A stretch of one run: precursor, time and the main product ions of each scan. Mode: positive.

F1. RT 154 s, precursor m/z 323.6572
m/e	120.0800	127.0824	129.0970	147.1074	155.0776	198.9512	226.1526	230.9260	244.1588	245.1616	257.0711	272.1277	314.1029	315.1919
intensity	0.23	0.26	0.27	0.45	0.35	0.25	0.52	0.24	1.00	0.43	0.23	0.24	0.39	0.29

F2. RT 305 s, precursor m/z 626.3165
m/e	116.0671	183.1463	211.1374	217.1347	229.1474	244.1186	273.1277	274.1339	301.1223	302.1266	326.1961	398.1722	399.1768	483.4080
intensity	0.32	0.85	0.90	0.13	0.23	0.17	0.43	0.21	1.00	0.23	0.28	0.23	0.26	0.13

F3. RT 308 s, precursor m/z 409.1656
m/e	183.0639	201.0745	219.0845	237.0956	238.0968	274.8821	292.9029	321.2011	322.2056	334.8512	339.2137	340.2112	352.8564	409.1640
intensity	0.78	0.50	1.00	0.61	0.23	0.19	0.32	0.38	0.23	0.21	0.65	0.20	0.20	0.55

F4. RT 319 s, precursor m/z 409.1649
m/e	252.8693	268.7617	314.8925	321.1992	322.2009	334.8548	339.2132	340.2206	341.2186	352.8634	357.2222	360.3728	370.8718	409.1647
intensity	0.10	0.11	0.11	0.38	0.15	0.14	1.00	0.24	0.14	0.31	0.26	0.13	0.21	0.69

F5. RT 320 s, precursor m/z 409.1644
m/e	226.0704	292.8961	295.7378	305.0227	321.2015	322.2057	332.8530	334.8565	339.2130	340.2177	341.2307	357.2174	371.8733	409.1628
intensity	0.19	0.23	0.17	0.17	1.00	0.25	0.21	0.24	0.69	0.33	0.19	0.32	0.24	0.89

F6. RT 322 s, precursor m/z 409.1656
m/e	183.0645	210.2159	274.8842	321.1990	322.2072	323.2038	334.8487	339.2115	340.2110	350.8658	357.2254	368.8759	370.8721	409.1651
intensity	0.23	0.22	0.20	0.84	0.22	0.20	0.27	1.00	0.29	0.20	0.31	0.21	0.30	0.65

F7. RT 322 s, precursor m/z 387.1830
m/e	101.0566	108.0107	120.0408	175.0124	176.0116	227.0384	231.0705	243.0166	275.0627	276.0695	287.0460	293.7163	321.2004	331.1254
intensity	0.16	0.10	0.10	1.00	0.11	0.14	0.23	0.10	0.22	0.15	0.10	0.11	0.14	0.16

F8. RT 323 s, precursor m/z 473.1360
m/e	200.0586	305.3547	409.1647	410.1693	410.2184	411.1697	413.8416	417.0687	465.0863	470.9556	473.1331
intensity	0.04	0.03	1.00	0.17	0.04	0.04	0.03	0.04	0.03	0.04	0.71

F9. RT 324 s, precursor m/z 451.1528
m/e	165.0322	175.0094	181.0219	231.0726	275.0656	321.0211	331.1277	332.1265	357.2193	377.0853	396.8233	409.1638	411.1717	446.2105
intensity	0.14	0.21	0.17	0.19	0.16	0.21	0.17	0.21	0.14	0.26	0.23	1.00	0.15	0.15

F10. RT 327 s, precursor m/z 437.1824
m/e	184.0940	312.0330	318.8935	319.0356	319.1387	319.3768	320.8145	332.8544	343.2461	356.8284	360.8487	378.8590	427.8327	437.1823
intensity	0.09	0.08	0.08	0.08	0.08	0.09	0.09	0.11	0.08	0.09	0.11	0.09	0.09	1.00

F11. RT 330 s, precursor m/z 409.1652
m/e	224.8877	292.8986	314.8479	316.8401	321.2036	322.2057	332.8544	334.8515	339.2114	350.8584	352.8590	357.2216	370.8692	409.1641
intensity	0.10	0.07	0.07	0.09	0.18	0.09	0.08	0.09	0.36	0.09	0.17	0.14	0.14	1.00

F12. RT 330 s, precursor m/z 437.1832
m/e	226.1542	262.1798	276.8532	279.8897	283.8803	299.8912	312.0365	316.8651	322.2090	326.8564	368.8575	385.1853	403.2081	437.1840
intensity	0.09	0.08	0.08	0.09	0.08	0.08	0.15	0.08	0.08	0.08	0.08	0.08	0.09	1.00

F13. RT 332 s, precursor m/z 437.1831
m/e	191.0533	231.9247	239.1131	304.8405	312.3739	324.2229	331.8377	331.8921	333.8476	336.8823	344.2714	385.1895	419.8559	437.1815
intensity	0.18	0.12	0.11	0.12	0.11	0.11	0.11	0.14	0.11	0.12	0.11	0.14	0.12	1.00

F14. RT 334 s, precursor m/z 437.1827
m/e	194.1039	213.0827	216.9208	232.9322	265.0767	273.7279	291.8886	303.3456	311.8658	339.2155	360.8550	373.7827	386.1817	437.1824
intensity	0.08	0.07	0.07	0.09	0.07	0.09	0.07	0.08	0.07	0.11	0.11	0.07	0.08	1.00

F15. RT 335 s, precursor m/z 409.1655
m/e	121.0607	256.8730	315.8391	316.8409	321.2046	323.2023	334.8506	339.2132	341.2344	352.8624	357.2193	368.8814	370.8721	409.1636
intensity	0.12	0.13	0.12	0.11	0.17	0.11	0.26	0.47	0.10	0.16	0.16	0.13	0.16	1.00

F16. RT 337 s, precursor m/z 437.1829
m/e	191.1831	231.0984	265.1285	269.9100	274.8908	291.8988	303.1158	332.8590	343.1467	345.2464	351.3341	368.8752	391.3389	437.1826
intensity	0.07	0.07	0.07	0.08	0.07	0.07	0.12	0.07	0.07	0.07	0.07	0.07	0.07	1.00

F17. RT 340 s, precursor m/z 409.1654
m/e	237.9734	239.1593	275.1172	281.8898	295.0234	316.8455	321.2020	322.2098	334.8469	339.2120	341.8620	352.8593	388.8818	409.1635
intensity	0.08	0.08	0.08	0.08	0.08	0.14	0.38	0.09	0.09	0.54	0.08	0.10	0.08	1.00

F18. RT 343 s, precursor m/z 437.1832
m/e	136.1142	227.0225	251.9940	295.3583	313.7076	314.8501	317.2228	321.2029	322.2875	332.8529	360.8466	382.9988	407.7903	437.1837
intensity	0.06	0.05	0.07	0.06	0.06	0.06	0.06	0.06	0.06	0.06	0.06	0.06	0.06	1.00

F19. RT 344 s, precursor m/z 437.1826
m/e	173.0907	201.1190	230.0655	303.1116	305.8415	311.8863	312.1103	313.8733	337.3680	359.8896	372.3688	373.0716	392.8158	437.1830
intensity	0.06	0.06	0.07	0.17	0.06	0.06	0.07	0.08	0.06	0.08	0.06	0.07	0.06	1.00

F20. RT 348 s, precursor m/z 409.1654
m/e	106.9899	211.0551	292.8957	316.8405	321.2009	322.2101	334.8534	339.2132	340.2148	341.2136	343.8545	352.8618	370.8754	409.1651
intensity	0.12	0.16	0.15	0.20	0.41	0.14	0.16	0.48	0.16	0.14	0.12	0.23	0.23	1.00

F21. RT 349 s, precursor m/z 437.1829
m/e	137.0929	215.0792	237.1273	303.1108	304.1135	308.9487	324.3870	332.8549	350.8628	386.7644	403.1975	413.0044	427.1870	437.1834
intensity	0.03	0.03	0.04	0.12	0.04	0.04	0.03	0.04	0.04	0.04	0.03	0.03	0.03	1.00

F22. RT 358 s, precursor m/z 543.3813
m/e	215.0092	260.1559	270.1766	271.1796	272.1943	273.1962	274.2011	288.1886	334.8629	386.4711	392.8123	428.8367	433.9641	451.4778
intensity	0.06	0.13	0.13	0.08	1.00	0.23	0.06	0.17	0.07	0.16	0.06	0.09	0.06	0.08

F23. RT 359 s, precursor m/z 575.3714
m/e	214.1846	255.9054	271.1245	288.1896	290.1886	290.8972	295.1772	403.8356	409.8293	431.0726	441.7972	477.0703	489.7524	528.9158
intensity	0.16	0.18	0.16	1.00	0.17	0.18	0.17	0.17	0.18	0.16	0.16	0.16	0.17	0.18

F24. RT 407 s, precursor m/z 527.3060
m/e	179.1671	211.1264	246.9549	258.1397	270.1724	310.9132	311.0816	357.1805	381.2495	382.2469	386.4633	398.7793	484.7911	527.3045
intensity	0.09	0.39	0.10	0.13	0.09	0.10	0.09	0.34	0.52	0.30	0.10	0.09	0.09	1.00

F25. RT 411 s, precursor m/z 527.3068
m/e	119.9319	187.0506	211.1240	328.3650	346.8041	357.1785	358.1778	381.2513	382.2531	411.1967	413.2107	435.8225	509.3077	527.3052
intensity	0.09	0.12	0.33	0.09	0.08	0.61	0.15	0.78	0.24	0.20	0.10	0.08	0.09	1.00

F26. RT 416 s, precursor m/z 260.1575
m/e	146.0569	147.0634	174.0498	175.0572	176.0635	186.0498	188.0662	189.0728	198.9158	198.9228	200.9192	234.9328	236.9433	260.1568
intensity	0.20	0.13	0.10	1.00	0.19	0.16	0.11	0.18	0.10	0.16	0.11	0.19	0.15	0.84

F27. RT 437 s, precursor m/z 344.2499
m/e	159.0646	162.0490	172.0715	173.0750	186.0892	188.0668	189.0769	200.1097	214.1148	224.0593	272.9256	326.2394	342.2361	344.2497
intensity	0.23	0.07	0.12	0.09	0.07	0.09	0.05	0.07	0.10	0.05	0.05	0.07	0.20	1.00

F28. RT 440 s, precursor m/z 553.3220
m/e	164.1038	187.0549	211.1224	212.1280	282.8994	308.0335	313.1092	339.2303	357.1800	358.1862	397.8425	407.2649	408.2695	553.3223
intensity	0.19	0.25	0.43	0.20	0.22	0.18	0.21	0.18	0.26	0.18	0.19	0.56	0.45	1.00

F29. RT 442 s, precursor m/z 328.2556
m/e	121.0126	147.8604	159.0662	175.0547	184.0833	212.0997	216.8916	234.8937	242.1524	245.8840	252.7556	268.8793	326.2430	328.2561
intensity	0.16	0.17	0.35	0.28	0.18	0.16	0.18	0.17	0.16	0.30	0.18	0.17	0.37	1.00

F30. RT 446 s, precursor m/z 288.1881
m/e	146.0519	147.0638	159.0655	175.0579	176.0646	186.0508	187.0527	188.0645	189.0705	200.0671	201.0750	202.0833	286.1714	288.1884
intensity	0.08	0.06	0.11	0.71	0.12	0.37	0.07	0.23	0.10	0.07	0.08	0.11	0.22	1.00

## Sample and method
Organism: Pseudomonas aeruginosa
Acquired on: maXis
Strain: clinical isolate
Extract: crude extract
Method: maXis
Project: Pseudomonas aeruginosa clinic isolates crude extraction Dataset
MassIVE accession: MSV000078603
